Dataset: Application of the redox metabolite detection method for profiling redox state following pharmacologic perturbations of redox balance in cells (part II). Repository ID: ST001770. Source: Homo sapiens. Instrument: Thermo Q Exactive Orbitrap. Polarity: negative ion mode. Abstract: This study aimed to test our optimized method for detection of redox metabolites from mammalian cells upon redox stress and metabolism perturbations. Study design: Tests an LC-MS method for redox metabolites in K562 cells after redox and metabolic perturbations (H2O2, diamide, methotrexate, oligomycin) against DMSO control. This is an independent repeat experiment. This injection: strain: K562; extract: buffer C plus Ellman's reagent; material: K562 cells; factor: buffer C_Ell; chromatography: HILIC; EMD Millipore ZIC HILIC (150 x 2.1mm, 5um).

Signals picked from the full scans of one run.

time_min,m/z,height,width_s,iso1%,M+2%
7.17,245.039,1.4e5,15,15,-
7.17,233.031,1.4e5,12,-,-
7.17,785.159,1.2e5,19,-,-
7.17,152.981,1.1e5,35,-,-
7.17,235.171,1.1e5,106,19,-
7.17,177.092,1.0e5,102,-,-
7.17,384.098,8.3e4,16,28,-
7.17,171.067,8.2e4,98,-,-
7.17,228.000,7.9e4,7,-,-
7.17,294.994,7.1e4,35,-,-
7.17,394.993,6.0e4,17,-,-
7.17,94.993,5.9e4,98,-,-
7.17,373.023,5.8e4,12,-,-
7.21,114.052,2.3e5,9,-,-
7.21,114.060,1.8e5,13,-,-
7.21,114.062,1.1e5,11,-,-
7.21,288.073,7.6e4,9,-,-
7.21,215.104,7.3e4,9,-,-
7.21,260.013,6.1e4,10,-,-
7.23,391.572,1.4e5,16,42,-
7.24,120.070,3.8e5,13,-,-
7.24,784.156,3.5e5,19,-,-
7.24,115.053,1.2e5,13,-,-
7.24,226.072,6.4e4,11,-,-
7.24,154.015,6.2e4,76,-,-
7.26,239.140,1.2e5,95,-,-
7.28,166.055,9.6e5,43,-,-
7.28,383.048,7.2e5,78,-,-
7.28,237.125,5.8e5,90,16,-
7.28,365.037,3.3e5,65,17,-
7.28,293.176,2.8e5,109,-,-
7.28,429.152,2.4e5,26,24,-
7.28,208.986,2.1e5,15,-,-
7.28,177.041,1.2e5,15,-,-
7.28,286.920,1.2e5,46,-,-
7.28,132.030,7.9e4,35,-,-
7.28,210.983,7.8e4,11,-,-
7.28,185.082,7.0e4,93,-,-
7.28,201.077,6.7e4,15,-,-
7.28,137.987,6.7e4,26,-,-
7.28,157.051,6.5e4,32,-,-
7.32,85.030,7.9e5,39,5,-
7.32,101.024,5.4e5,24,-,-
7.32,135.971,3.2e5,106,-,-
7.32,286.054,3.1e5,14,-,-
7.32,87.045,1.9e5,119,-,-
7.32,187.109,1.5e5,15,-,-
7.32,574.121,1.1e5,17,-,-
7.32,338.026,8.2e4,22,-,-
7.32,199.991,6.8e4,74,-,-
7.32,376.047,6.7e4,24,-,-
7.32,193.036,6.0e4,17,-,-
7.35,99.009,7.8e5,13,-,-
7.35,105.019,5.0e5,6,-,-
7.35,265.057,1.4e5,13,-,-
7.35,138.968,7.2e4,13,-,-
7.35,427.087,6.9e4,19,-,-
7.35,190.008,6.5e4,15,-,-
7.35,124.988,6.0e4,52,-,-
7.37,573.117,4.0e5,16,-,-
7.37,370.946,2.4e5,14,-,-
7.37,242.041,2.0e5,23,-,-
7.39,111.009,9.5e5,32,-,-
7.39,351.075,9.0e5,11,11,-
7.39,405.105,5.8e5,15,-,-
7.39,168.078,5.7e5,15,-,-
7.39,171.030,4.4e5,19,-,-
7.39,229.959,4.4e5,14,13,9
7.39,145.014,3.4e5,56,-,-
7.39,275.041,3.0e5,14,15,-
7.39,262.065,3.0e5,14,-,-
7.39,376.066,2.7e5,22,-,-
7.39,185.969,2.6e5,15,-,-
7.39,350.078,2.2e5,10,-,-
7.39,246.062,1.7e5,13,-,-
7.39,399.098,1.7e5,12,32,-
7.39,360.106,1.2e5,13,6,-
7.39,300.040,1.2e5,23,-,-
7.39,371.110,9.8e4,13,-,-
7.39,236.024,9.7e4,17,-,-
7.39,608.162,9.3e4,13,-,-
7.39,392.061,9.1e4,16,25,-
7.39,361.141,8.5e4,8,-,-
7.39,411.142,8.4e4,22,-,-
7.39,286.556,7.6e4,12,-,-
7.39,369.085,7.5e4,10,-,-
7.39,310.120,7.4e4,11,-,-
7.39,342.095,7.3e4,12,9,-
7.39,575.113,7.0e4,14,-,-
7.39,218.023,6.8e4,19,-,-
7.39,265.045,6.6e4,12,-,-
7.39,602.153,6.1e4,9,52,-
7.39,325.078,5.9e4,14,-,-
7.41,354.084,9.7e5,13,17,-
7.41,372.095,7.3e5,12,16,2
7.41,586.181,3.2e5,10,32,3
7.41,311.116,2.7e5,9,12,-
7.41,332.136,1.6e5,11,15,-
7.41,574.003,1.0e5,11,13,-
7.41,350.090,8.5e4,13,-,-
7.41,320.076,7.9e4,15,-,-
7.41,597.133,6.1e4,13,-,-
7.42,190.094,1.0e6,15,-,-
7.42,186.087,3.4e5,15,-,-
7.42,163.040,2.6e5,13,-,-
7.42,215.020,1.4e5,15,-,-
7.42,421.117,1.4e5,9,19,-
7.42,292.083,1.1e5,9,-,-
7.42,300.026,1.0e5,15,-,-
7.42,789.239,8.8e4,9,-,-
7.42,173.043,8.8e4,15,-,-
7.42,594.212,7.7e4,13,-,-
7.42,217.083,7.0e4,9,-,-
7.42,127.004,6.7e4,52,-,-
7.42,212.076,6.6e4,19,-,-
7.42,595.118,6.4e4,15,43,-
7.42,421.080,6.2e4,15,-,-
7.42,317.975,6.2e4,14,-,-
7.44,391.155,3.0e5,14,22,52
7.44,264.078,1.5e5,9,-,-
7.46,265.074,6.7e5,9,9,-
7.46,204.088,4.1e5,13,-,-
7.46,174.013,2.2e5,54,20,29
7.46,394.077,1.8e5,14,20,-
7.46,189.077,1.7e5,15,-,-
7.46,164.072,1.4e5,65,-,-
7.46,344.987,1.3e5,13,-,-
7.46,406.109,1.1e5,16,-,-
7.46,293.052,1.0e5,13,-,-
7.46,355.053,1.0e5,22,-,-
7.46,119.050,1.0e5,15,-,-
7.46,366.086,7.7e4,4,-,-
7.46,174.041,7.5e4,22,-,-
7.46,308.013,7.2e4,25,-,-
7.46,189.091,6.3e4,13,-,-
7.46,248.973,6.2e4,8,-,-
7.46,243.051,6.1e4,10,-,-
7.46,371.067,6.1e4,39,-,-
7.46,377.070,5.9e4,18,-,-
7.46,371.084,5.9e4,10,-,-
7.48,309.101,7.3e4,11,-,-
7.50,341.073,2.5e5,15,13,-
7.50,332.076,1.6e5,17,-,-
7.50,374.997,1.5e5,15,16,-
7.50,135.045,9.3e4,58,-,-
7.50,305.033,8.2e4,13,-,-
7.50,158.003,7.9e4,15,-,-
7.50,356.037,6.7e4,16,-,-
7.53,297.047,5.2e5,16,11,-
7.53,219.032,2.9e5,11,-,-
7.53,106.023,2.0e5,15,-,-
7.53,279.036,1.5e5,15,22,-
7.53,218.036,9.4e4,9,-,-
7.53,393.092,8.1e4,14,-,-
7.57,80.965,2.3e5,121,-,-
7.57,212.024,1.1e5,15,-,-
7.61,122.968,1.1e5,20,-,-
7.61,188.940,8.9e4,13,-,-
7.64,323.063,1.6e5,26,-,-
7.64,341.173,7.8e4,13,-,-
7.66,364.053,1.6e5,34,-,-
7.68,135.030,6.7e5,63,-,-
7.68,73.030,3.8e5,117,-,-
7.68,207.051,6.0e4,17,-,-
7.70,347.026,1.1e6,53,-,-
7.71,222.099,3.3e5,11,-,-
7.71,233.031,1.4e5,20,-,-
7.71,293.069,1.2e5,12,14,-
7.75,283.069,1.9e5,16,-,-
7.75,76.970,1.8e5,121,-,-
7.75,134.048,7.2e4,13,-,-
7.75,146.046,6.1e4,22,-,-
7.75,354.068,5.9e4,21,-,-
7.79,259.005,6.9e5,11,6,5
7.79,379.070,2.9e5,24,-,-
7.79,383.115,2.0e5,13,16,-
7.79,348.030,1.6e5,31,-,-
7.79,157.087,9.5e4,100,-,-
7.79,118.015,7.0e4,61,-,-
7.79,129.024,6.1e4,13,-,-
7.79,142.015,6.0e4,24,-,-
7.81,404.557,6.9e4,12,-,-
7.82,808.124,5.6e5,15,33,9
7.82,254.698,3.9e5,15,26,-
7.82,283.030,1.1e5,17,-,-
7.82,196.029,9.2e4,13,-,-
7.82,365.121,8.4e4,11,-,-
7.82,207.034,8.1e4,28,-,-
7.82,227.079,7.7e4,12,-,-
7.82,344.036,7.0e4,5,-,-
7.82,154.062,6.8e4,39,-,-
7.82,158.987,6.0e4,11,-,-
7.84,401.058,1.7e5,68,-,-
7.84,360.131,1.3e5,12,-,-
7.84,257.031,1.2e5,13,-,-
7.86,366.110,1.1e6,14,-,-
7.86,403.556,1.0e6,13,32,-
7.86,111.009,9.4e5,20,-,-
7.86,130.015,7.7e5,26,-,-
7.86,132.030,3.3e5,15,-,-
